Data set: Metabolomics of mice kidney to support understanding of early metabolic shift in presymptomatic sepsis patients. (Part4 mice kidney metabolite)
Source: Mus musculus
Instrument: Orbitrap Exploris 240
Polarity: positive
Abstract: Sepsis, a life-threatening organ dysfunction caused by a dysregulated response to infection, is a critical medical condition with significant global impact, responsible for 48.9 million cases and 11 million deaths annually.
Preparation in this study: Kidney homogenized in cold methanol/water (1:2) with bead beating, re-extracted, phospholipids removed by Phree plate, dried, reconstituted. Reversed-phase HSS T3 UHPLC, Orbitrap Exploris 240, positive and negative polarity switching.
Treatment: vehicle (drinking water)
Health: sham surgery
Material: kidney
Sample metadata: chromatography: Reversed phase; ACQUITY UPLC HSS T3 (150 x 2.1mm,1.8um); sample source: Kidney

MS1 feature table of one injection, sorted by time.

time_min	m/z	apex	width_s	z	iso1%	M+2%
6.32	409.208	6.7e5	3	-	-	-
6.32	723.379	6.5e5	3	2	69	-
6.32	554.313	6.4e5	3	3	89	-
6.32	213.160	5.2e5	3	-	-	-
6.32	269.126	5.1e5	3	-	-	-
6.32	813.452	5.1e5	3	-	-	-
6.32	232.168	4.4e5	3	-	-	-
6.32	160.097	4.4e5	3	-	-	-
6.32	76.039	4.2e5	3	-	-	-
6.32	615.653	4.2e5	3	3	93	-
6.32	700.839	4.1e5	3	2	73	-
6.32	294.861	4.1e5	5	3	52	-
6.32	687.368	3.6e5	3	-	-	-
6.32	300.192	3.0e5	5	-	-	-
6.32	169.086	2.7e5	5	-	-	-
6.33	460.313	2.2e6	3	-	-	-
6.33	509.279	2.0e6	3	2	47	-
6.33	72.081	2.0e6	3	-	-	-
6.33	267.134	1.9e6	3	-	-	-
6.33	447.318	1.4e6	3	-	-	-
6.33	601.854	1.1e6	3	2	77	-
6.33	308.161	1.1e6	3	-	-	-
6.33	642.315	1.0e6	3	2	53	-
6.33	359.265	8.5e5	3	-	-	-
6.33	239.137	7.9e5	3	-	-	-
6.33	390.211	6.5e5	3	-	-	-
6.33	502.299	6.2e5	3	-	-	-
6.33	132.102	6.1e5	4	-	-	-
6.33	673.039	4.2e5	3	3	108	-
6.33	331.095	3.8e5	3	-	-	-
6.33	183.102	3.7e5	5	-	-	-
6.33	592.841	3.7e5	3	-	-	-
6.33	289.116	2.9e5	3	-	-	-
6.33	726.729	2.5e5	3	-	-	-
6.34	295.165	1.2e6	3	-	-	-
6.34	379.712	1.2e6	3	-	-	-
6.34	387.272	9.4e5	5	-	-	-
6.34	259.105	8.1e5	3	-	-	-
6.34	899.232	7.5e5	3	-	-	-
6.34	402.200	6.7e5	3	-	-	-
6.34	468.288	6.7e5	3	-	-	-
6.34	602.658	5.0e5	3	3	129	-
6.34	659.612	4.6e5	3	-	-	-
6.34	671.384	4.4e5	3	-	-	-
6.34	278.186	4.4e5	3	-	-	-
6.34	749.028	4.3e5	3	-	-	-
6.34	662.627	3.9e5	3	-	-	-
6.34	866.938	3.6e5	3	-	-	-
6.34	199.144	3.4e5	3	-	-	-
6.34	594.282	3.3e5	3	-	-	-
6.34	546.268	2.7e5	4	-	-	-
6.34	751.884	2.6e5	3	-	-	-
6.35	130.159	2.1e6	3	-	-	-
6.35	898.632	1.6e6	3	-	-	-
6.35	458.309	1.5e6	3	-	-	-
6.35	898.832	1.3e6	3	-	-	-
6.35	633.678	1.1e6	3	3	83	-
6.35	898.432	1.0e6	3	-	-	-
6.35	557.953	9.5e5	3	3	81	-
6.35	576.925	8.7e5	3	3	77	-
6.35	899.033	8.0e5	3	-	-	-
6.35	494.265	6.6e5	3	-	-	-
6.35	378.203	6.4e5	3	-	-	-
6.35	132.044	5.5e5	3	-	-	-
6.35	654.855	4.7e5	3	-	-	-
6.35	898.231	4.3e5	3	-	-	-
6.35	459.941	4.1e5	3	-	-	-
6.35	694.904	4.0e5	3	2	72	-
6.35	531.314	3.7e5	5	-	-	-
6.35	437.240	3.5e5	2	-	-	-
6.35	526.791	3.4e5	3	-	-	-
6.35	941.253	3.3e5	3	-	-	-
6.35	878.476	3.2e5	3	-	-	-
6.35	901.435	3.2e5	3	-	-	-
6.35	941.454	3.1e5	3	-	-	-
6.35	452.562	3.0e5	3	-	-	-
6.35	360.202	2.9e5	3	-	-	-
6.35	749.195	2.9e5	3	-	-	-
6.35	172.133	2.9e5	3	-	-	-
6.35	924.242	2.8e5	3	-	-	-
6.36	726.895	2.1e6	3	2	77	-
6.36	450.749	1.8e6	3	2	50	-
6.36	821.444	1.4e6	3	2	90	-
6.36	620.831	1.3e6	3	2	68	-
6.36	460.240	1.2e6	3	-	-	-
6.36	521.264	1.1e6	3	3	74	-
6.36	573.813	1.0e6	3	2	62	-
6.36	467.734	1.0e6	3	2	42	-
6.36	678.340	7.5e5	3	2	91	-
6.36	503.325	7.3e5	3	-	-	-
6.36	480.769	6.7e5	5	2	41	-
6.36	659.357	5.1e5	4	-	-	-
6.36	653.738	5.1e5	3	-	-	-
6.36	696.374	5.0e5	4	3	84	-
6.36	912.482	3.9e5	3	-	-	-
6.36	737.886	3.8e5	3	-	-	-
6.36	689.855	3.1e5	3	2	87	-
6.36	452.253	3.0e5	3	-	-	-
6.36	252.166	3.0e5	3	-	-	-
6.36	653.938	2.9e5	3	-	-	-
6.37	691.353	2.7e6	3	1	37	-
6.37	486.244	2.6e6	3	2	51	-
6.37	593.317	1.5e6	3	2	58	-
6.37	598.393	1.5e6	3	1	33	-
6.37	590.334	1.5e6	3	3	92	-
6.37	327.201	1.3e6	3	-	-	-
6.37	627.836	1.3e6	3	2	64	-
6.37	500.356	1.0e6	3	-	-	-
6.37	547.966	1.0e6	3	3	96	-
6.37	299.700	9.0e5	3	2	48	-
6.37	627.591	7.3e5	3	-	-	-
6.37	781.392	7.2e5	3	2	78	-
6.37	376.237	6.6e5	3	-	-	-
6.37	395.727	6.3e5	5	2	42	-
6.37	418.891	5.6e5	3	3	76	-
6.37	561.958	4.9e5	3	3	91	-
6.37	508.791	3.9e5	3	-	-	-
6.37	250.681	3.1e5	5	-	-	-
6.37	790.449	3.0e5	3	-	-	-
6.37	707.894	2.9e5	3	2	72	-
6.37	485.782	2.6e5	5	-	-	-
6.38	654.786	2.0e6	3	2	68	-
6.38	272.186	1.4e6	3	-	-	-
6.38	507.267	1.3e6	3	2	65	-
6.38	570.859	1.2e6	3	2	63	-
6.38	492.288	1.1e6	3	-	-	-
6.38	319.140	8.7e5	3	-	-	-
6.38	534.789	8.3e5	3	-	-	-
6.38	287.137	7.6e5	3	-	-	-
6.38	333.156	7.1e5	3	-	-	-
6.38	329.150	6.6e5	3	-	-	-
6.38	565.305	6.5e5	3	-	-	-
6.38	443.262	6.3e5	3	-	-	-
6.38	855.019	5.3e5	3	-	-	-
6.38	855.418	5.0e5	3	-	-	-
6.38	253.165	4.9e5	3	-	-	-
6.38	373.245	4.9e5	3	-	-	-
6.38	482.741	3.8e5	3	-	-	-
6.38	497.234	3.4e5	3	-	-	-
6.38	261.127	2.5e5	3	-	-	-
6.40	393.745	2.1e6	3	-	-	-
6.40	950.969	1.5e6	3	2	105	-
6.40	641.643	1.0e6	3	3	86	-
6.40	366.202	1.0e6	3	-	-	-
6.40	513.825	9.7e5	3	-	-	-
6.40	652.288	9.2e5	3	3	79	-
6.40	332.218	6.3e5	4	-	-	-
6.40	780.397	4.5e5	5	-	-	-
6.40	537.256	4.5e5	3	3	84	-
6.40	495.582	3.2e5	3	-	-	-
6.40	318.203	2.8e5	3	-	-	-
6.40	814.714	2.7e5	3	-	-	-
6.40	421.281	2.6e5	4	-	-	-
6.41	687.336	2.5e6	3	2	74	-
6.41	410.738	1.2e6	3	-	-	-
6.41	610.636	1.2e6	3	3	95	-
6.41	629.818	1.1e6	3	2	60	-
6.41	295.129	1.1e6	3	-	-	-
6.41	627.321	6.9e5	3	3	83	-
6.41	642.394	5.5e5	3	-	-	-
6.41	484.723	5.5e5	3	-	-	-
6.41	826.907	5.3e5	3	2	81	-
6.41	628.774	5.2e5	3	-	-	-
6.41	354.200	4.0e5	4	-	-	-
6.41	829.407	2.7e5	3	-	-	-
6.42	512.270	2.2e6	3	1	29	-
6.42	621.289	1.9e6	3	1	30	-
6.42	583.646	1.4e6	3	3	110	-
6.42	675.026	9.2e5	3	3	98	-
6.42	594.318	6.7e5	3	2	62	-
6.42	485.810	6.4e5	3	-	-	-
6.42	643.270	6.0e5	3	-	-	-
6.42	506.772	4.4e5	3	-	-	-
6.42	506.521	3.7e5	3	-	-	-
6.42	695.390	3.4e5	3	-	-	-
6.43	660.333	1.2e6	3	2	74	-
6.43	543.387	1.2e6	3	-	-	-
6.43	306.145	1.0e6	3	-	-	-
6.43	324.189	9.1e5	4	-	-	-
6.43	497.740	7.9e5	3	-	-	-
6.43	402.234	7.7e5	3	-	-	-
6.43	646.998	7.2e5	2	-	-	-
6.43	213.160	6.2e5	6	-	-	-
6.43	429.258	5.8e5	3	-	-	-
6.43	591.336	4.7e5	5	-	-	-
6.43	823.395	4.3e5	3	-	-	-
6.43	868.485	2.4e5	3	-	-	-
6.44	805.473	2.6e6	3	2	89	-
6.44	736.075	2.5e6	3	3	127	-
6.44	638.987	2.4e6	3	3	109	-
6.44	552.559	1.6e6	3	-	-	-
6.44	525.636	1.5e6	3	3	94	-
6.44	686.644	1.3e6	3	3	98	-
6.44	423.253	1.3e6	3	2	48	-
6.44	552.308	1.3e6	3	2	70	-
6.44	632.012	1.2e6	3	3	103	-
6.44	529.335	8.9e5	3	-	-	-
6.44	105.033	7.4e5	3	-	-	-
6.44	505.011	6.6e5	3	-	-	-
6.44	620.317	6.2e5	5	3	108	-
